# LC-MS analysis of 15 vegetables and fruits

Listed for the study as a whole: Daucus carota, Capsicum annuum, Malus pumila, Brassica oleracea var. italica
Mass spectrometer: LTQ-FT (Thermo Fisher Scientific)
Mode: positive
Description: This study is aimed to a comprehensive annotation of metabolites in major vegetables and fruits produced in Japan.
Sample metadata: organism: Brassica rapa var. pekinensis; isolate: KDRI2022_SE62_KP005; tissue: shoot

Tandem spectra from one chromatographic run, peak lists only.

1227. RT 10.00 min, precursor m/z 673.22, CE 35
BIG PEAKS (above 25% of base peak): [558.82; 559.83]
MID-SIZE PEAKS (5-25%): [444.43; 556.83; 557.76; 626.64]
SMALL PEAKS (below 5%): [442.77; 542.91; 663.57]

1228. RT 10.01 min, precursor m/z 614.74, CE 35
BIG PEAKS (above 25% of base peak): [567.87; 568.90; 586.29; 596.79]
MID-SIZE PEAKS (5-25%): [458.81; 484.80; 499.85; 500.90; 540.80; 585.19; 606.30]
SMALL PEAKS (below 5%): [214.98; 425.33; 519.83; 557.15; 558.93; 566.64; 614.37]

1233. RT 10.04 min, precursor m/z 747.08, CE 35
BIG PEAKS (above 25% of base peak): [690.95; 700.93; 718.24; 728.64; 732.38]
MID-SIZE PEAKS (5-25%): [496.16; 589.70; 632.91; 651.95; 719.83; 724.06]

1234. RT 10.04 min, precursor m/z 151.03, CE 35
BIG PEAKS (above 25% of base peak): [109.83]
SMALL PEAKS (below 5%): [127.83]

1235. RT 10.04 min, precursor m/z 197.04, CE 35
BIG PEAKS (above 25% of base peak): [104.89; 118.92; 150.94; 152.88; 155.24; 155.95; 168.94; 178.88]
MID-SIZE PEAKS (5-25%): [80.92; 84.79; 107.09; 133.25; 139.48; 141.08; 149.11; 166.96; 176.95; 181.99; 184.98; 185.65; 189.16]
SMALL PEAKS (below 5%): [194.90]

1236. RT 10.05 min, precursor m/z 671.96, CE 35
BIG PEAKS (above 25% of base peak): [556.76; 557.80; 558.75]
MID-SIZE PEAKS (5-25%): [427.78; 453.43; 540.75; 546.51; 599.09; 625.27; 667.92]
SMALL PEAKS (below 5%): [443.94; 445.14; 571.67; 574.81; 597.63; 625.94; 643.72]

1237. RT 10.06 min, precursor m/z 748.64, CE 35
BIG PEAKS (above 25% of base peak): [635.28; 702.05; 712.92; 721.00; 731.13; 733.96]
MID-SIZE PEAKS (5-25%): [543.09; 633.47; 700.74; 702.99; 729.89]

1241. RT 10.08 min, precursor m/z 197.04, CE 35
BIG PEAKS (above 25% of base peak): [104.88; 118.98; 150.96; 152.87; 155.79; 176.25; 179.03]
MID-SIZE PEAKS (5-25%): [108.98; 130.85; 137.12; 137.99; 139.11; 141.01; 153.99; 168.96; 173.97; 174.78; 184.78; 185.40; 187.75; 188.43; 190.83]

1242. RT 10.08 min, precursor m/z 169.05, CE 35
BIG PEAKS (above 25% of base peak): [127.82]
MID-SIZE PEAKS (5-25%): [145.85]

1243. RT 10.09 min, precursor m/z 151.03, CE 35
BIG PEAKS (above 25% of base peak): [109.83]
SMALL PEAKS (below 5%): [127.79]

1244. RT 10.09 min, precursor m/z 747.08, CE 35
BIG PEAKS (above 25% of base peak): [633.89; 687.74; 700.88; 728.77]
MID-SIZE PEAKS (5-25%): [570.56; 600.97; 632.92; 701.71; 724.00]

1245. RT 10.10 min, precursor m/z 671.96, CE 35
BIG PEAKS (above 25% of base peak): [557.17; 557.83; 558.85]
MID-SIZE PEAKS (5-25%): [385.10; 536.69; 602.25; 613.77; 642.71; 644.94]
SMALL PEAKS (below 5%): [416.98; 615.01]

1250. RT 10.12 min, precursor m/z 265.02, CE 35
BIG PEAKS (above 25% of base peak): [223.86]
MID-SIZE PEAKS (5-25%): [241.72]

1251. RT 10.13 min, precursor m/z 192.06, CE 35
BIG PEAKS (above 25% of base peak): [146.92; 149.82; 150.90; 164.04]
MID-SIZE PEAKS (5-25%): [118.05; 118.97; 135.11; 135.93; 146.00; 148.00; 155.98; 168.73; 171.15; 173.98; 180.04]
SMALL PEAKS (below 5%): [83.80; 108.96; 129.80; 132.97; 176.82; 182.84; 187.04]

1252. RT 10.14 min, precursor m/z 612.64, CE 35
BIG PEAKS (above 25% of base peak): [496.93; 498.06; 498.87; 535.75; 566.06; 567.03; 584.25; 588.84; 594.16; 603.56; 609.61]
MID-SIZE PEAKS (5-25%): [346.97; 427.92; 544.92; 584.90; 612.32]

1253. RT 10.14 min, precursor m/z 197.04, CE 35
BIG PEAKS (above 25% of base peak): [104.92; 118.98; 140.98; 150.89; 155.81; 176.56; 179.06]
MID-SIZE PEAKS (5-25%): [80.80; 84.91; 97.92; 122.95; 123.73; 138.01; 138.99; 152.97; 155.05; 168.94; 180.15; 184.72; 186.41; 187.71; 190.76]

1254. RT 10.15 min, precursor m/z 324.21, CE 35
BIG PEAKS (above 25% of base peak): [268.12]
SMALL PEAKS (below 5%): [212.02]

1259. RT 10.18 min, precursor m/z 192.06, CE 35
BIG PEAKS (above 25% of base peak): [148.02; 149.78; 150.88; 163.88]
MID-SIZE PEAKS (5-25%): [118.97; 145.86; 147.02; 156.06; 171.03; 171.74; 174.02; 176.81; 179.92]
SMALL PEAKS (below 5%): [83.90; 128.16; 136.08; 156.79; 162.70; 168.36; 172.66; 183.20; 189.15]

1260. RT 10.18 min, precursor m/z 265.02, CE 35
BIG PEAKS (above 25% of base peak): [223.86]
MID-SIZE PEAKS (5-25%): [241.67]
SMALL PEAKS (below 5%): [247.11]

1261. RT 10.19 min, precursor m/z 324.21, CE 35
BIG PEAKS (above 25% of base peak): [268.15]
SMALL PEAKS (below 5%): [212.09]

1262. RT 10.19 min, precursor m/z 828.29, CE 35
BIG PEAKS (above 25% of base peak): [324.22; 486.22; 648.18; 666.08]
MID-SIZE PEAKS (5-25%): [288.18; 306.12; 342.18; 450.27; 468.25; 503.82; 630.14]
SMALL PEAKS (below 5%): [365.88; 432.15; 504.45; 594.18; 697.93; 708.56; 713.12; 757.33]

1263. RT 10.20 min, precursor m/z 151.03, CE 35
BIG PEAKS (above 25% of base peak): [109.80]
SMALL PEAKS (below 5%): [127.84]

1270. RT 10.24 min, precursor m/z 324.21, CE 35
BIG PEAKS (above 25% of base peak): [268.12]
SMALL PEAKS (below 5%): [212.01]

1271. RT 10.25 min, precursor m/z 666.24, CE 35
BIG PEAKS (above 25% of base peak): [324.19; 486.15]
MID-SIZE PEAKS (5-25%): [288.17; 306.17; 468.19; 504.28]
SMALL PEAKS (below 5%): [342.04; 450.09; 642.50]

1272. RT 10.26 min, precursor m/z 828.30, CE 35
BIG PEAKS (above 25% of base peak): [486.13; 648.20; 666.12]
MID-SIZE PEAKS (5-25%): [288.14; 306.01; 324.11; 342.09; 468.33; 504.23]
SMALL PEAKS (below 5%): [240.98; 252.16; 258.20; 408.18; 450.16; 612.20; 630.33; 810.30; 815.84]

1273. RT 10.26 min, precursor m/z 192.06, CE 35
BIG PEAKS (above 25% of base peak): [145.84; 146.93; 148.02; 149.85; 150.90; 164.01; 173.88]
MID-SIZE PEAKS (5-25%): [83.97; 118.92; 123.97; 129.98; 134.91; 168.93; 171.07; 177.00; 179.44; 183.77]
SMALL PEAKS (below 5%): [133.11; 171.91; 172.77; 174.86; 180.27]

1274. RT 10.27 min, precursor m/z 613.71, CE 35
BIG PEAKS (above 25% of base peak): [562.16; 582.14; 590.88; 594.83; 604.63]
MID-SIZE PEAKS (5-25%): [383.10; 384.08; 459.09; 567.76; 595.55]

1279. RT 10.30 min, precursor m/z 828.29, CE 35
BIG PEAKS (above 25% of base peak): [486.18; 648.23; 666.16]
MID-SIZE PEAKS (5-25%): [288.06; 306.13; 324.20; 342.10; 468.43; 504.05; 630.15; 804.77; 810.26]
SMALL PEAKS (below 5%): [270.05; 450.12; 612.22; 742.42; 812.54]

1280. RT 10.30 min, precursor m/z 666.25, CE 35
BIG PEAKS (above 25% of base peak): [324.23; 486.15]
MID-SIZE PEAKS (5-25%): [288.24; 306.14; 468.12; 504.19]
SMALL PEAKS (below 5%): [228.12; 240.23; 342.20; 450.27; 561.33; 639.04; 642.62]

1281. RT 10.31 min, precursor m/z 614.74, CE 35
BIG PEAKS (above 25% of base peak): [383.48; 401.27; 469.16; 500.31; 501.00; 511.28; 568.08; 581.47; 583.09; 584.69; 592.06; 592.75; 600.73]
MID-SIZE PEAKS (5-25%): [384.37; 417.93; 470.35; 494.33; 521.04; 560.10; 588.66; 597.46; 604.92]

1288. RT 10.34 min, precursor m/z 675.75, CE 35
BIG PEAKS (above 25% of base peak): [586.20; 596.71; 611.52; 634.33; 656.69; 666.30]
MID-SIZE PEAKS (5-25%): [457.31; 508.56; 513.03; 601.05; 602.10; 629.05; 664.73]

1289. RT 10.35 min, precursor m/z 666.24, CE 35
BIG PEAKS (above 25% of base peak): [324.06; 486.12]
MID-SIZE PEAKS (5-25%): [288.12; 306.19; 342.13; 468.14; 504.13; 592.75; 633.60; 648.47]
SMALL PEAKS (below 5%): [366.15; 419.34; 492.24; 501.40; 620.46; 630.32; 636.58]

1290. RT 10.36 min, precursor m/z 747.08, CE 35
BIG PEAKS (above 25% of base peak): [483.64; 514.35; 554.91; 582.60; 628.64; 666.89; 673.21; 674.30; 697.68; 702.47; 710.84; 723.98; 728.48]
MID-SIZE PEAKS (5-25%): [535.26; 647.19; 664.90; 682.34; 682.98; 700.28]

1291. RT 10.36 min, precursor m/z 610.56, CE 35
BIG PEAKS (above 25% of base peak): [463.22; 464.25; 510.25; 537.83; 555.81; 577.92; 587.89; 592.55; 594.23]
MID-SIZE PEAKS (5-25%): [415.25; 438.42; 446.36; 509.36; 515.75; 528.29; 536.78; 546.08; 563.27; 581.11]

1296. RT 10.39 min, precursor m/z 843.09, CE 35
BIG PEAKS (above 25% of base peak): [614.83; 702.85; 728.93; 769.40; 770.16; 775.36; 778.33; 818.63; 824.99; 827.85]
MID-SIZE PEAKS (5-25%): [525.14; 625.43; 684.09; 819.92]

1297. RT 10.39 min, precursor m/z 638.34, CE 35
BIG PEAKS (above 25% of base peak): [492.12]
MID-SIZE PEAKS (5-25%): [541.88; 564.80; 600.92; 606.48; 615.12; 618.33; 629.79; 632.03]
SMALL PEAKS (below 5%): [399.38; 474.07]

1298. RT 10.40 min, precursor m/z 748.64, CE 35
BIG PEAKS (above 25% of base peak): [601.99; 652.32; 674.87; 703.25; 708.44; 715.22]
MID-SIZE PEAKS (5-25%): [578.30; 649.11; 650.48; 667.19; 730.38]

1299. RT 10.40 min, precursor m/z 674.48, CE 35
BIG PEAKS (above 25% of base peak): [482.64; 501.33; 506.31; 528.00; 547.27; 599.89; 601.56; 627.01; 642.40; 651.74; 657.26; 659.20; 666.44]
MID-SIZE PEAKS (5-25%): [229.16; 484.28; 502.27; 528.69; 532.21; 656.34]

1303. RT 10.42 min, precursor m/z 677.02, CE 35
BIG PEAKS (above 25% of base peak): [459.27; 488.44; 530.48; 531.48; 548.03; 574.89; 586.55; 591.28; 594.93; 596.20; 603.57; 627.48; 659.26]
MID-SIZE PEAKS (5-25%): [328.18; 515.19; 539.23; 613.39; 631.19; 657.11; 658.32]

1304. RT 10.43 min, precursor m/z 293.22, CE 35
BIG PEAKS (above 25% of base peak): [147.01; 246.96; 274.98]
MID-SIZE PEAKS (5-25%): [100.93; 148.78; 237.12; 248.15; 252.04; 261.12; 270.08; 284.09; 286.40]
SMALL PEAKS (below 5%): [129.91; 181.10; 212.90; 215.01; 228.69; 231.19; 239.20; 245.95; 281.23; 285.18]

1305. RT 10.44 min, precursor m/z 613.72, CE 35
BIG PEAKS (above 25% of base peak): [467.22; 540.55; 568.17; 590.67; 596.04]
MID-SIZE PEAKS (5-25%): [314.22; 383.40; 396.19; 399.06; 431.22; 432.03; 441.29; 466.11; 468.30; 483.38; 499.46; 544.97; 550.16; 551.26; 573.11; 591.40; 613.91]

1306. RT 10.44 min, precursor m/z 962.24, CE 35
BIG PEAKS (above 25% of base peak): [605.78]

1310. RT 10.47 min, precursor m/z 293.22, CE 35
BIG PEAKS (above 25% of base peak): [146.96; 247.08; 275.05]
MID-SIZE PEAKS (5-25%): [212.92; 231.00; 234.03; 237.22; 246.00; 251.98; 252.60; 257.20; 284.37]
SMALL PEAKS (below 5%): [100.89; 129.93; 161.03; 215.05; 218.65; 229.27; 244.12; 263.07; 271.09; 275.78]

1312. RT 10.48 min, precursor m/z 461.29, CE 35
BIG PEAKS (above 25% of base peak): [315.19]

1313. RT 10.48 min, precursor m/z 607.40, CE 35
BIG PEAKS (above 25% of base peak): [383.41; 438.99; 459.84; 461.15; 506.39; 521.28; 523.40; 537.49; 543.08; 547.90; 560.81; 588.53; 598.45]
MID-SIZE PEAKS (5-25%): [314.79; 500.19; 514.84]

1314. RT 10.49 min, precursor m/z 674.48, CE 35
BIG PEAKS (above 25% of base peak): [229.22; 258.06; 258.97; 363.22; 364.68; 383.18; 429.23; 505.64; 509.17; 511.12; 527.45; 552.69; 571.36; 610.31; 628.29; 652.15; 656.45]
MID-SIZE PEAKS (5-25%): [347.89; 551.47]

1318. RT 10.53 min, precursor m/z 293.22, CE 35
BIG PEAKS (above 25% of base peak): [147.04; 208.89; 247.00; 275.17]
MID-SIZE PEAKS (5-25%): [129.99; 206.86; 225.05; 231.20; 236.90; 245.51]
SMALL PEAKS (below 5%): [135.13; 151.21; 190.95; 195.53; 220.97; 223.07; 251.35; 253.01; 263.00; 273.10; 276.12; 284.48]

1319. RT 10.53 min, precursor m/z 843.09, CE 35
BIG PEAKS (above 25% of base peak): [674.98; 758.95]
MID-SIZE PEAKS (5-25%): [575.23; 591.08; 642.47; 694.89]
SMALL PEAKS (below 5%): [490.96; 629.01; 673.16; 690.34; 691.00; 774.30]

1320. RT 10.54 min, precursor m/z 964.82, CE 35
BIG PEAKS (above 25% of base peak): [537.82; 708.99; 796.23; 834.08; 878.11]

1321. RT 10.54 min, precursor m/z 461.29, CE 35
BIG PEAKS (above 25% of base peak): [315.26; 376.89]
MID-SIZE PEAKS (5-25%): [375.05; 443.20]
SMALL PEAKS (below 5%): [225.03; 349.30; 393.14; 415.70]

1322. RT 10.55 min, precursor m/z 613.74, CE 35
BIG PEAKS (above 25% of base peak): [399.41; 461.22; 527.20; 529.85; 567.66; 568.30]
MID-SIZE PEAKS (5-25%): [223.25; 281.03; 383.29; 389.26; 428.96; 432.14; 450.84; 459.40; 466.29; 467.44; 468.27; 484.13; 499.22; 500.42; 513.53; 528.57]

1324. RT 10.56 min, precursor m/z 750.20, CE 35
BIG PEAKS (above 25% of base peak): [647.27; 648.86; 657.57; 665.62; 686.37; 703.96]
MID-SIZE PEAKS (5-25%): [490.94; 575.81; 579.96; 582.29; 602.80; 685.22; 707.17; 726.19]

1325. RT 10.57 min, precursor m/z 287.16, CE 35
BIG PEAKS (above 25% of base peak): [199.02; 227.08; 269.03]
MID-SIZE PEAKS (5-25%): [124.76; 129.07; 148.61; 149.27; 161.18; 186.86; 215.26; 216.91; 224.90; 231.42; 240.75; 242.92; 244.82; 246.98; 259.18; 266.97; 270.07; 281.04; 284.78]

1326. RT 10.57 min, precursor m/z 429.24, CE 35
BIG PEAKS (above 25% of base peak): [274.90; 276.75; 283.04; 292.80; 330.96; 344.93; 361.11; 383.12; 383.88; 411.40]
MID-SIZE PEAKS (5-25%): [184.98; 223.90; 235.88; 265.14; 275.52; 307.15; 315.68; 342.90; 347.09; 410.70; 412.15; 418.26]

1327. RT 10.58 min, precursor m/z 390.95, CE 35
BIG PEAKS (above 25% of base peak): [222.94; 306.84]
MID-SIZE PEAKS (5-25%): [206.97]

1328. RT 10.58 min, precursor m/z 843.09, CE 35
BIG PEAKS (above 25% of base peak): [758.26; 758.91]
MID-SIZE PEAKS (5-25%): [406.99; 575.01; 590.94; 658.70; 674.36; 675.01]
SMALL PEAKS (below 5%): [391.29; 490.84; 521.97; 588.85; 606.48; 659.91; 672.65]

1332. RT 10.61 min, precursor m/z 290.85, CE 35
BIG PEAKS (above 25% of base peak): [206.78]
MID-SIZE PEAKS (5-25%): [223.00]
SMALL PEAKS (below 5%): [122.84]

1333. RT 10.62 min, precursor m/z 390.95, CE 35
BIG PEAKS (above 25% of base peak): [223.00; 306.84]
MID-SIZE PEAKS (5-25%): [206.97]

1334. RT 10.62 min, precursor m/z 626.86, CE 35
BIG PEAKS (above 25% of base peak): [542.58]
MID-SIZE PEAKS (5-25%): [374.80; 390.90; 458.75; 474.79]
SMALL PEAKS (below 5%): [558.70]

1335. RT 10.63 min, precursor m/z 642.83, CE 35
BIG PEAKS (above 25% of base peak): [558.61]
MID-SIZE PEAKS (5-25%): [390.72; 474.76]
SMALL PEAKS (below 5%): [490.81]

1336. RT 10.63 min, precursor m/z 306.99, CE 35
BIG PEAKS (above 25% of base peak): [222.97]

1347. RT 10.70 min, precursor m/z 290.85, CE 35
BIG PEAKS (above 25% of base peak): [206.76]
SMALL PEAKS (below 5%): [223.04]

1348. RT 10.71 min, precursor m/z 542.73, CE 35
BIG PEAKS (above 25% of base peak): [458.56]
MID-SIZE PEAKS (5-25%): [290.70; 374.68]
SMALL PEAKS (below 5%): [390.80]
